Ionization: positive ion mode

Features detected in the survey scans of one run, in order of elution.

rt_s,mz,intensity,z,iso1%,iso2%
429,595.282,1.4e1,-,-,-
430,679.435,5.3e1,-,-,-
430,307.085,4.8e1,-,-,-
430,235.170,4.2e1,-,-,-
430,387.151,3.8e1,-,-,-
430,621.433,3.8e1,-,-,-
430,585.410,3.5e1,-,-,-
430,1092.514,2.7e1,-,-,-
430,265.220,2.0e1,-,-,-
430,763.269,1.6e1,-,-,-
430,363.163,1.6e1,-,-,-
430,301.072,4.9e1,-,-,-
430,177.128,4.9e1,-,-,-
430,213.151,4.1e1,-,-,-
430,487.340,2.7e1,-,-,-
430,328.245,1.3e1,-,-,-
431,133.103,3.0e1,-,-,-
431,594.299,2.6e1,-,-,-
431,149.094,1.3e1,-,-,-
431,557.162,4.7e1,-,-,-
431,267.065,4.6e1,-,-,-
431,346.258,3.3e1,-,-,-
432,387.143,2.5e1,-,-,-
432,169.982,1.4e1,-,-,-
433,498.140,2.9e1,-,-,-
434,497.138,5.8e1,-,-,-
435,143.964,1.3e1,-,-,-
435,158.002,2.7e1,-,-,-
435,420.219,2.1e1,-,-,-
436,141.961,4.8e1,-,-,-
436,425.174,3.0e1,-,-,-
436,211.137,2.2e1,-,-,-
436,319.985,3.1e1,-,-,-
436,111.984,2.4e1,-,-,-
436,137.133,1.7e1,-,-,-
437,115.966,2.0e1,-,-,-
437,155.001,1.4e1,-,-,-
438,128.953,6.7e1,-,-,-
439,110.019,2.0e1,-,-,-
439,113.965,7.0e1,-,-,-
441,130.011,1.4e1,-,-,-
441,112.014,4.0e1,-,-,-
442,111.518,1.7e1,-,-,-
443,112.958,1.9e1,-,-,-
444,102.014,1.7e1,-,-,-
444,226.182,1.8e1,-,-,-
445,186.956,4.6e1,-,-,-
445,171.999,1.2e1,-,-,-
445,156.968,1.3e1,-,-,-
446,154.992,1.8e1,-,-,-
448,139.988,1.7e1,-,-,-
448,156.985,1.5e1,-,-,-
449,158.002,3.2e1,-,-,-
451,110.018,2.5e1,-,-,-
451,154.997,1.7e1,-,-,-
451,100.506,1.6e1,-,-,-
451,285.070,4.1e1,-,-,-
451,510.187,3.1e1,-,-,-
452,112.015,3.3e1,-,-,-
452,166.133,1.3e1,-,-,-
452,555.152,1.3e1,-,-,-
452,294.131,1.9e1,-,-,-
452,139.992,1.5e1,-,-,-
453,525.145,1.7e1,-,-,-
454,615.306,4.4e1,-,-,-
454,489.352,3.9e1,-,-,-
454,211.129,1.9e1,-,-,-
454,494.193,1.4e1,-,-,-
455,712.397,5.4e1,1,56,-
455,376.310,4.8e1,-,-,-
455,683.463,4.7e1,1,61,-
455,369.201,4.5e1,-,-,-
455,167.141,2.9e1,-,-,-
455,301.253,2.6e1,-,-,-
455,699.444,1.9e1,-,-,-
455,159.117,6.3e1,-,-,-
455,362.290,5.1e1,-,-,-
455,171.103,2.9e1,-,-,-
456,213.147,6.6e1,-,-,-
456,115.965,1.5e1,-,-,-
456,150.133,2.3e1,-,-,-
456,736.377,1.4e1,-,-,-
457,1098.552,3.2e1,-,-,-
457,389.160,3.1e1,-,-,-
457,723.391,2.0e1,-,-,-
457,115.969,1.4e1,-,-,-
458,186.957,3.0e1,-,-,-
458,110.015,1.6e1,-,-,-
459,141.962,3.0e1,-,-,-
459,169.980,1.3e1,-,-,-
460,601.314,6.1e1,-,-,-
460,137.095,1.6e1,-,-,-
461,135.117,6.6e1,-,-,-
461,121.102,3.8e1,-,-,-
461,186.956,2.2e1,-,-,-
461,111.982,1.7e1,-,-,-
461,119.086,7.1e1,1,10,-
461,137.133,6.6e1,-,-,-
461,133.099,6.4e1,-,-,-
461,480.227,5.7e1,-,-,-
461,750.301,5.6e1,1,40,-
461,115.077,1.6e1,-,-,-
461,547.130,1.4e1,-,-,-
462,452.221,5.3e1,-,-,-
462,267.112,4.6e1,-,-,-
462,105.070,3.7e1,-,-,-
462,123.079,2.3e1,-,-,-
462,107.087,1.9e1,-,-,-
462,227.130,1.8e1,-,-,-
462,273.081,5.8e1,-,-,-
462,467.269,2.3e1,-,-,-
462,277.093,2.0e1,-,-,-
462,109.099,1.7e1,-,-,-
462,537.145,1.6e1,-,-,-
462,504.213,1.5e1,-,-,-
463,749.297,6.7e1,-,-,-
463,487.232,5.7e1,-,-,-
463,440.185,1.4e1,-,-,-
463,489.231,1.5e1,-,-,-
463,581.148,1.4e1,-,-,-
464,752.317,2.6e1,-,-,-
464,149.130,1.5e1,-,-,-
464,139.988,1.4e1,-,-,-
467,139.991,1.5e1,-,-,-
468,169.979,1.7e1,-,-,-
469,112.956,1.5e1,-,-,-
469,141.957,4.6e1,-,-,-
469,171.991,1.3e1,-,-,-
470,115.963,1.7e1,-,-,-
470,158.001,3.0e1,-,-,-
470,111.983,2.4e1,-,-,-
471,128.951,5.6e1,-,-,-
471,154.994,1.9e1,-,-,-
472,141.961,4.9e1,-,-,-
472,100.508,1.9e1,-,-,-
472,184.978,1.3e1,-,-,-
472,186.959,4.3e1,-,-,-
473,293.213,1.4e1,-,-,-
474,680.257,3.9e1,-,-,-
474,158.005,2.6e1,-,-,-
474,617.227,1.6e1,-,-,-
474,602.350,4.8e1,-,-,-
474,603.345,2.6e1,-,-,-
474,681.269,1.8e1,-,-,-
474,620.230,1.7e1,-,-,-
475,506.279,1.7e1,-,-,-
475,100.511,1.3e1,-,-,-
475,679.265,3.5e1,-,-,-
476,283.244,7.1e1,1,23,-
476,513.277,4.6e1,-,-,-
476,487.281,2.9e1,-,-,-
476,1223.573,1.6e1,-,-,-
476,231.051,1.6e1,-,-,-
476,636.229,3.6e1,-,-,-
476,273.219,2.0e1,-,-,-
477,505.280,4.2e1,-,-,-
477,258.229,2.0e1,-,-,-
477,511.261,1.9e1,-,-,-
477,299.233,3.4e1,-,-,-
478,275.201,1.7e1,-,-,-
478,111.983,3.0e1,-,-,-
479,299.240,4.3e1,-,-,-
479,608.300,2.9e1,-,-,-
479,141.956,4.4e1,-,-,-
479,114.968,1.7e1,-,-,-
480,128.953,6.9e1,-,-,-
480,111.986,3.0e1,-,-,-
481,609.280,1.6e1,-,-,-
482,143.960,1.4e1,-,-,-
482,636.215,3.0e1,-,-,-
483,557.173,1.5e1,-,-,-
484,115.965,2.6e1,-,-,-
484,154.991,1.7e1,-,-,-
485,159.969,1.8e1,-,-,-
487,169.974,1.5e1,-,-,-
487,102.016,1.3e1,-,-,-
488,154.999,1.7e1,-,-,-
489,139.989,2.2e1,-,-,-
489,171.993,1.7e1,-,-,-
489,158.003,2.8e1,-,-,-
490,141.960,4.9e1,-,-,-
490,112.957,1.4e1,-,-,-
490,149.025,2.5e1,-,-,-
491,111.521,1.4e1,-,-,-
492,159.963,1.7e1,-,-,-
493,169.978,2.0e1,-,-,-
494,186.957,4.8e1,-,-,-
495,112.016,4.5e1,-,-,-
495,139.988,2.6e1,-,-,-
497,228.195,5.5e1,1,22,-
498,241.877,1.3e1,-,-,-
498,128.952,6.4e1,-,-,-
499,186.956,5.2e1,-,-,-
499,143.960,1.6e1,-,-,-
500,169.979,2.2e1,-,-,-
502,159.968,1.6e1,-,-,-
502,130.007,1.5e1,-,-,-
503,112.958,1.4e1,-,-,-
503,100.511,1.4e1,-,-,-
503,130.011,1.9e1,-,-,-
